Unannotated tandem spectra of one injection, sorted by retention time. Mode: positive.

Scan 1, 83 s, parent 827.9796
223.0939 23
235.9834 16
239.9709 25
245.8862 18
250.8921 22
263.9122 27
267.9365 31
268.8820 18
321.9334 25
348.9782 27
449.9180 30
451.9381 19
457.9702 16
472.8942 25
488.9240 22
559.9832 15
580.9352 20
581.9238 27
614.4802 41
619.1066 23
655.9974 17
667.2080 18
678.9906 15
693.9504 22
727.8127 23
728.6398 15
768.0587 15
825.9597 100

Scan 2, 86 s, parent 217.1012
107.0851 27
109.9440 24
117.0525 32
123.0775 30
125.0571 39
130.9972 29
144.0794 100
156.9552 29
157.0923 33
174.9939 24
176.9343 37
181.0534 32
183.1078 26
200.0166 35
201.1130 36
215.0081 28
217.1035 55

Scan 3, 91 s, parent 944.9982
311.0634 55
335.9039 65
336.9151 49
388.8435 74
409.2707 8
456.8923 12
456.9774 48
479.3680 28
484.3396 18
486.9711 42
581.7881 38
621.9211 58
640.0225 66
652.8394 52
766.4363 62
806.0657 29
819.7349 57
853.8727 49
907.1102 54
942.3738 48
944.9957 100
945.0112 94

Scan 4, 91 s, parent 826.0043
134.1688 37
188.0584 36
225.9413 40
236.8636 42
241.9382 52
245.8919 100
245.9324 46
254.9174 37
263.8910 36
333.8899 35
335.9095 45
357.8971 34
397.9499 34
447.9647 39
450.8969 25
467.9164 24
471.8248 49
472.9192 43
502.1515 40
504.8443 39
510.9126 31
513.0651 39
549.0999 43
606.0032 26
609.8405 29
693.9437 24
693.9857 24
822.0157 50

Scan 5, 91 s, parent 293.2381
97.0978 13
102.0947 12
120.0560 10
136.0797 14
139.0348 8
142.1249 14
147.0461 11
160.1381 16
161.1442 6
165.0558 11
166.0830 13
178.0905 8
178.1250 6
184.8896 13
190.0368 11
201.0679 10
207.0064 4
227.0015 9
249.0760 9
249.9751 13
251.9614 10
277.2278 10
278.1299 8
283.0705 11
291.0811 10
291.1535 9
291.2180 11
293.2424 100

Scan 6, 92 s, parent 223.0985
111.0571 83
122.0332 100
133.0990 78
137.0216 68
142.9695 58
156.9976 72
161.0709 61
182.9624 38
182.9920 32
185.0005 72
203.0737 54

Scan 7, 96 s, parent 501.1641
131.9260 46
144.0926 29
207.0607 38
300.1393 46
317.0945 50
325.1042 59
337.1013 39
340.2254 49
345.0883 23
348.1748 6
380.8127 32
387.2321 31
388.1726 43
397.8585 34
404.2073 23
410.9815 42
412.0070 35
423.1131 50
439.0374 32
442.2375 30
443.2928 45
454.1695 50
467.2707 43
480.9291 24
499.0433 24
501.1580 100

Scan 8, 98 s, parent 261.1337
174.9834 40
188.0693 100
243.2246 56

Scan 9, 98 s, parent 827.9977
158.0166 18
217.0968 20
223.0963 24
228.8884 19
389.0946 20
451.0152 22
529.0189 18
567.2532 17
581.9320 13
617.1605 27
648.8586 22
659.0015 10
676.9266 20
699.9962 19
705.8954 9
733.9553 13
734.9909 22
768.0292 25
785.0327 6
795.9326 16
825.9726 100
826.2433 25

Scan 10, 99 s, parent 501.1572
163.0750 36
232.8984 38
240.9671 29
311.0949 33
323.2373 30
341.2173 17
355.2288 41
356.1296 29
383.3218 23
408.0697 44
428.4105 31
443.2257 31
463.8783 36
499.2789 12
501.1546 100

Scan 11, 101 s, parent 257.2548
75.9218 39
93.0711 53
101.0597 47
149.1386 43
183.0997 44
205.0040 20
210.9999 34
212.1636 28
220.1809 36
220.2089 38
223.1380 32
239.1426 100
243.0570 41
255.1272 39

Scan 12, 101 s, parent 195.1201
119.0137 35
139.0559 36
139.1076 50
177.0005 39
178.0639 39
192.9787 34
193.0916 53
195.1225 100

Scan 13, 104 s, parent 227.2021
122.9585 29
151.0381 25
155.0661 39
163.9431 29
167.0641 33
179.0028 47
180.0508 46
182.9895 54
186.9576 30
195.1020 43
199.0038 52
209.0417 15
210.0760 39
210.1597 58
225.0751 46
225.1133 100

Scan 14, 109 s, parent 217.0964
97.0490 36
125.0596 59
137.0615 59
144.0819 95
145.0816 68
146.1138 53
156.0716 72
156.1114 83
161.0662 43
174.9864 57
182.9897 61
183.1014 100
195.1327 16
198.0796 53
199.1002 41
201.1134 46
214.9561 59
215.1750 51

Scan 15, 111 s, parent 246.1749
132.9845 41
134.9771 26
139.0069 18
140.9495 32
143.9877 4
151.0700 33
151.1092 27
156.0791 38
162.1110 24
168.8155 51
173.0201 27
186.1613 27
188.0642 12
188.1079 35
190.1250 19
201.0062 27
212.1437 44
213.0462 29
221.1096 39
244.1198 25
244.2349 35
246.1711 100

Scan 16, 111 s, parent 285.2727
90.0000 40
100.0779 31
129.0956 31
143.1412 36
147.1187 36
171.0284 31
178.9657 35
184.1141 29
185.1552 34
195.1300 27
201.9384 13
208.0159 31
209.1801 29
211.9988 35
223.0938 37
227.1309 31
236.0775 36
238.2444 31
239.1360 39
243.2220 28
244.2287 33
247.2392 31
265.9854 27
266.2483 26
269.2437 21
283.1614 37
283.2719 40
285.2753 100

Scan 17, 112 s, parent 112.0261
89.5078 90
93.0597 100
97.9884 79

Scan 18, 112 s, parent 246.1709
114.0916 42
131.0043 32
143.1078 35
144.9924 27
182.9142 27
186.2019 35
187.0938 49
200.0281 34
207.0582 22
207.1068 28
226.1779 14
244.2627 17
246.1700 100

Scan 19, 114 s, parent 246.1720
109.0611 18
132.0976 17
137.0637 18
153.0887 15
154.9868 12
162.0577 14
175.1416 14
177.0298 16
181.1607 13
183.0326 20
184.0761 11
187.0544 12
187.0909 36
201.9636 12
202.9774 14
204.1075 14
207.1039 12
209.1539 18
211.0984 13
214.1221 17
224.1441 18
227.0557 15
227.1666 11
228.1095 30
229.0121 11
231.0829 15
244.1195 9
246.1688 100

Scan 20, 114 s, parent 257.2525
97.0567 21
116.0557 17
123.0776 15
139.1452 26
145.1266 22
156.0515 31
179.0693 33
183.0999 27
189.1683 13
199.0020 23
211.0611 17
214.0319 25
217.9718 29
220.1013 19
221.0620 9
229.1206 25
237.1886 31
237.2239 19
238.2323 22
240.1504 48
241.0972 21
241.1559 26
255.2386 19
257.2487 100

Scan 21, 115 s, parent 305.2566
105.0683 28
120.0844 42
123.0445 32
137.0587 100
146.0367 35
161.0559 36
163.0396 40
171.8804 29
173.0356 36
175.0731 32
181.0482 43
195.1048 33
204.9657 4
244.9972 36
253.1445 27
254.0826 36
257.0734 47
257.1149 14
260.2486 12
260.2710 19
269.1432 38
285.2346 16
287.8826 19
288.0920 25
291.0859 32
303.1184 37
303.1780 32
303.6738 32

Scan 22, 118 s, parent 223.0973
130.9996 88
180.9758 71
182.9759 71
189.0915 73
189.8914 31
207.0551 80
207.1353 43
221.0861 100

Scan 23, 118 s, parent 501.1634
153.1217 25
180.1494 3
223.1053 25
262.9813 21
265.0869 22
289.8611 24
304.1211 25
305.1597 17
309.2724 17
351.0961 26
440.1809 18
444.1733 25
460.9938 12
478.9977 28
484.3658 25
490.7818 9
498.2672 33
499.1812 23
501.1566 100

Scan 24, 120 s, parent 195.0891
93.9063 63
125.0505 38
136.0705 44
138.0627 46
138.9974 49
139.0724 42
146.9810 59
153.9479 36
161.0938 37
169.9731 46
171.0464 40
172.9937 64
182.0484 41
192.9728 37
195.0892 100

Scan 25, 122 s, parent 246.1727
128.9780 5
153.0849 14
185.0955 15
187.0982 15
188.0641 5
188.1160 17
189.1273 21
191.1058 15
191.1746 12
193.1112 11
199.1818 14
200.8706 8
200.9919 4
211.1326 12
212.0509 3
229.1388 16
244.1476 9
244.2720 19
246.1690 100

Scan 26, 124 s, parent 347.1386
88.0190 35
125.0573 27
153.0628 26
154.0629 28
155.0662 21
175.0784 43
177.1094 32
185.0812 100
224.9913 23
227.0858 32
227.1848 37
237.0692 28
253.1003 23
286.1665 25
293.0996 25
308.3495 26
311.1305 21
312.2021 28
312.2267 29
317.1021 23
325.1657 25
330.1841 22
330.2708 25
331.1503 23
345.1479 30
345.2182 24
345.2885 17
347.1400 27

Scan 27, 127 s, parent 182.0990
95.0439 52
100.9279 35
101.9562 44
101.9904 6
105.9044 47
107.0895 49
113.9344 49
122.9983 39
123.0535 41
123.0711 45
141.9579 62
148.0883 49
149.0587 48
150.0614 47
153.0850 40
155.1034 41
159.1222 47
159.9676 100
162.9585 40
164.0706 35
165.0587 58
165.0871 65
167.0694 49
182.0984 47

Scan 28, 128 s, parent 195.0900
124.9594 96
133.0854 100
138.0661 96
145.0524 85
151.0309 62
159.1021 91
182.0606 72
193.0836 79

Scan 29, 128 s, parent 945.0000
327.7621 69
369.1137 96
395.0141 75
450.5385 98
461.9993 67
483.7668 63
487.0158 61
487.1915 73
493.6040 88
501.1671 80
536.9548 71
569.7456 67
580.1581 65
593.0519 90
601.1343 59
641.4442 59
678.9799 76
694.8994 90
773.4066 59
773.5948 69
785.0342 69
795.1987 65
805.2084 73
812.2944 100
863.2218 69
865.5154 80
930.3721 84
943.0681 61

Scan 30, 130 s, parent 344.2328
123.0468 10
125.0618 11
129.0526 13
138.0278 10
149.0586 10
152.0721 11
154.0641 10
155.1158 11
165.0471 11
166.9278 9
170.0952 9
183.0677 10
185.0824 100
190.0563 9
208.8922 13
211.0833 10
212.0770 10
229.1227 16
245.0752 11
274.2440 14
281.0987 10
285.1339 9
293.1254 12
298.1812 9
300.1398 11
327.1981 20
342.1265 9
342.6531 10

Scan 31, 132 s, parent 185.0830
97.9634 29
98.9740 25
112.9656 28
116.9731 25
123.0380 22
125.0572 56
125.1553 5
135.1275 34
137.0918 22
139.0398 31
139.1078 14
141.9341 22
142.9579 25
143.0936 19
149.0903 31
153.0547 31
154.0617 27
155.0638 11
156.1462 14
169.0871 31
183.0837 29
183.0875 27
183.0982 38
185.0793 100

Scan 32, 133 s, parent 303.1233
91.0528 10
122.0372 9
123.0756 10
137.0594 100
138.0628 13
149.0562 9
168.0664 8
171.1169 7
173.1300 9
213.0927 8
226.0973 8
241.0843 10
241.1376 8
253.0687 9
255.0768 10
256.0535 12
263.0883 10
267.1616 10
269.0582 9
273.1162 8
280.0787 8
281.1823 8
283.0844 8
285.1102 8
285.1777 9
286.0623 10
301.1407 8
301.2058 9

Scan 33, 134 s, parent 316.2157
102.0909 55
108.0596 12
119.0207 11
121.0241 11
123.1160 26
137.0591 15
139.1101 12
147.0463 15
149.0562 13
150.0565 13
179.0668 13
182.0541 12
185.0890 15
193.0836 14
209.0747 13
231.0558 16
235.0907 11
248.0691 12
251.0875 12
255.1180 14
263.0850 21
268.0666 16
281.1050 13
281.1822 12
282.1040 14
287.0021 12
301.2442 16
316.2118 100

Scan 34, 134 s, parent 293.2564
102.0889 36
111.0090 41
114.0916 30
115.8907 23
123.0446 36
127.0325 38
139.0367 37
140.0389 23
141.1031 25
142.1262 34
143.1316 25
150.0565 27
154.8061 31
158.1170 27
159.9768 32
160.1334 100
161.1317 56
165.0586 36
201.0230 25
235.0663 38
240.0756 38
242.0470 29
259.1583 43
274.0694 34
274.2210 32
278.1403 25
291.1608 30
291.1845 26

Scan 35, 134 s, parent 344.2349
109.0695 12
116.0793 10
153.0545 8
163.0855 10
165.0484 8
169.1000 10
170.0598 14
181.0483 9
183.1000 10
185.0806 100
193.0864 8
205.1953 8
206.0514 10
209.0764 8
211.0725 8
214.1144 12
229.1272 9
243.1505 8
252.0787 8
283.1471 9
300.9127 8
301.1579 11
311.1153 8
323.0804 8
326.1750 10
327.2052 14
328.2028 14
342.1449 8

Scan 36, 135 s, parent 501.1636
137.0583 4
153.0511 4
172.1076 3
182.0620 3
185.0902 4
187.0843 5
193.9752 3
252.0914 3
257.1406 3
260.1525 3
261.1067 3
264.9250 3
279.8922 4
285.1642 3
298.1023 4
341.7365 4
348.3315 4
370.3115 4
381.1281 3
392.0294 4
427.7896 4
474.7482 4
475.9718 4
495.2547 5
498.1482 4
499.2451 6
499.6090 5
501.1577 100

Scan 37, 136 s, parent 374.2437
118.1059 62
133.0602 77
148.9858 69
149.0587 62
173.0619 64
174.0635 94
195.0104 72
195.1216 100
221.0804 66
224.9944 73
228.1698 67
261.0842 53
261.1485 69
301.1165 52
310.1660 73
313.2229 83
317.1590 62
330.9441 67
333.1672 59
338.1588 81
355.1245 75
357.0736 52
357.2136 58
358.2065 80
359.1714 58
371.0932 59
371.2427 53
372.2672 48

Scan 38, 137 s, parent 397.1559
153.1245 13
167.0668 28
177.9687 25
179.1388 31
184.0817 26
199.0584 37
202.0855 24
211.0842 53
213.0986 29
265.1616 15
281.1156 26
287.0023 31
289.0999 26
303.2581 34
304.1044 13
305.2195 25
337.1058 23
363.1466 31
363.1732 30
371.2122 18
377.0711 30
380.1342 26
394.0497 16
394.7019 15
394.8442 27
395.1318 34
395.1735 16
397.1503 100

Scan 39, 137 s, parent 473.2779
111.0405 40
121.8313 33
132.0658 35
163.0754 35
185.0795 32
187.0476 37
201.1261 37
203.0486 38
211.1131 39
215.0904 50
230.0648 37
231.1407 39
243.1103 47
245.0754 32
251.1192 38
259.0880 42
282.1376 39
284.1604 35
287.1776 37
293.0930 32
299.9160 39
340.0757 43
402.8929 38
425.0198 38
435.2726 33
468.2532 50
471.1859 100
473.2776 46

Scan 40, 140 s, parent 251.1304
97.9668 81
105.0297 60
119.0856 71
125.0730 56
140.0131 73
151.1484 73
168.1310 27
172.1104 90
184.0791 89
200.1129 100
215.1284 84
229.0818 79
231.0621 76
232.0767 21

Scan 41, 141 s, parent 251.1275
106.0663 10
118.0216 22
121.0592 18
139.0351 18
141.0323 18
142.8723 19
145.8446 13
168.1774 9
171.0935 10
177.0062 10
178.9977 8
187.9278 9
194.0418 18
207.0641 17
211.9786 11
218.0838 16
232.0857 13
234.1611 15
248.3013 6
249.1175 14
249.1456 20
251.1259 100

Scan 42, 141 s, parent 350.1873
124.0401 69
129.0617 55
156.0170 69
196.0708 89
211.0958 76
212.0743 71
217.1795 67
220.8434 75
225.0751 73
243.1356 56
251.1602 84
257.0450 80
261.0522 87
265.1130 91
277.1224 78
280.0955 100
297.1307 71
298.0612 96
313.1456 62
321.7727 91
327.1140 76
328.0902 87
333.1782 71
334.1452 69
347.9942 69
348.1479 69
348.2017 87
348.6586 64

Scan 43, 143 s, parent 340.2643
114.0853 27
157.0727 31
170.0875 20
171.0831 27
175.0101 21
181.0538 24
207.1098 20
209.1081 19
209.1602 26
210.9251 24
221.0238 17
229.9621 17
238.7638 26
252.0029 23
255.0387 26
255.1118 17
276.2152 24
282.1342 20
282.2813 23
304.0869 27
305.0977 27
309.1154 20
321.0840 34
322.2528 21
323.0806 21
323.2594 20
338.2211 33
340.2609 100

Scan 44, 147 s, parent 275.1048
116.0494 24
125.0908 32
130.0614 25
130.0812 25
137.0592 39
140.9755 34
146.0561 39
154.0716 24
155.0713 30
156.0763 24
157.0827 33
159.0919 69
166.0600 24
166.0959 41
178.9631 27
184.0752 38
185.1131 24
188.0725 29
191.0235 29
202.0884 100
203.0883 27
209.1571 52
233.9419 42
241.0666 25
242.1493 27
243.2686 25
258.0639 27
275.1036 27

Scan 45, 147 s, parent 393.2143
114.1044 72
136.0731 62
137.0662 74
149.0257 72
182.0836 71
187.1238 75
196.1517 77
199.0781 85
209.0792 68
213.1480 74
214.1516 86
219.1225 63
234.8892 66
236.1020 65
239.1207 85
247.1392 98
265.1292 69
278.1583 77
279.1570 58
292.0412 71
294.0444 65
300.2021 80
305.1360 77
375.1413 63
375.2030 100
378.3243 71
390.8739 82
391.1830 82

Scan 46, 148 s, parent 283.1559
94.9954 15
115.0716 13
123.0822 17
125.0974 17
131.0004 17
141.1268 14
146.1042 14
162.0629 13
165.0766 21
174.0267 23
177.0061 20
177.1121 16
195.0660 12
197.0753 24
207.0611 13
211.0957 18
221.0800 13
223.0976 17
227.0739 14
240.0849 17
242.0749 17
251.0528 13
259.0238 16
259.0843 14
265.2572 12
275.2205 12
281.1396 34
283.1518 100

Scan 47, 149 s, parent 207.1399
109.0633 63
110.8602 49
111.0775 80
116.9279 71
119.0834 73
120.0845 36
123.1153 68
135.0766 95
141.0866 78
145.0669 63
149.0926 58
153.0481 64
156.8458 85
189.0562 54
191.0729 61
191.1031 93
193.0366 88
199.0780 86
207.1385 100

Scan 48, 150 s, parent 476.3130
115.0399 25
120.0801 22
133.0441 21
134.9794 23
145.1219 25
157.1026 23
158.0820 21
162.0857 21
166.0625 20
193.0643 27
193.0839 21
203.1024 33
249.0167 20
267.1193 21
295.1035 39
297.1374 22
305.1463 23
330.1597 20
370.2195 20
392.1082 27
413.2610 24
417.2191 22
427.2339 22
430.0605 24
459.2812 82
472.2407 28
473.5260 29
476.3106 100

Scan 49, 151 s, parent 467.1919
123.0468 21
167.0359 14
172.9939 15
180.0776 15
197.0641 22
215.1487 21
239.0345 12
243.0867 16
253.1384 23
265.1486 18
267.1649 16
279.1136 12
281.1356 16
287.1529 23
295.1510 13
322.0190 12
351.0818 14
356.1979 18
370.1928 19
383.9540 13
421.1635 15
431.1054 13
447.2707 20
451.2739 15
460.9434 19
461.9865 27
465.1660 13
467.1898 100

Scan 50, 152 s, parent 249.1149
96.0809 34
115.0504 35
119.0183 42
128.0621 40
129.0663 34
142.9532 29
144.0906 31
149.0199 33
159.0771 61
160.0802 47
161.0259 27
186.0854 31
187.9470 32
188.0780 30
191.9268 27
193.0644 75
199.0725 30
204.0737 41
207.1014 44
209.0881 28
212.1294 34
213.0696 27
229.1150 67
231.0137 27
233.0813 31
233.1208 31
247.1317 46
249.1168 100

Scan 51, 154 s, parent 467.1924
95.0557 6
109.0946 5
132.1071 8
153.1295 6
174.1242 6
198.7976 7
210.1103 5
217.8959 8
223.0912 7
229.1513 6
263.2759 8
265.1473 6
266.1476 6
268.1453 6
279.1174 6
282.1313 5
306.8422 6
326.6718 6
332.1694 6
337.6581 6
350.1879 5
351.1346 6
356.1834 6
374.1325 5
389.2255 6
451.2154 5
462.2268 7
467.1901 100

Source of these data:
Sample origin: Homo sapiens
Instrument: maXis
Preparation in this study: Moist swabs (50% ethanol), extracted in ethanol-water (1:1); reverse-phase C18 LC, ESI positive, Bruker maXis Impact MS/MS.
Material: skin swab
Study: 3D molecular analysis of skin surface -man -Woman. MS/MS Data
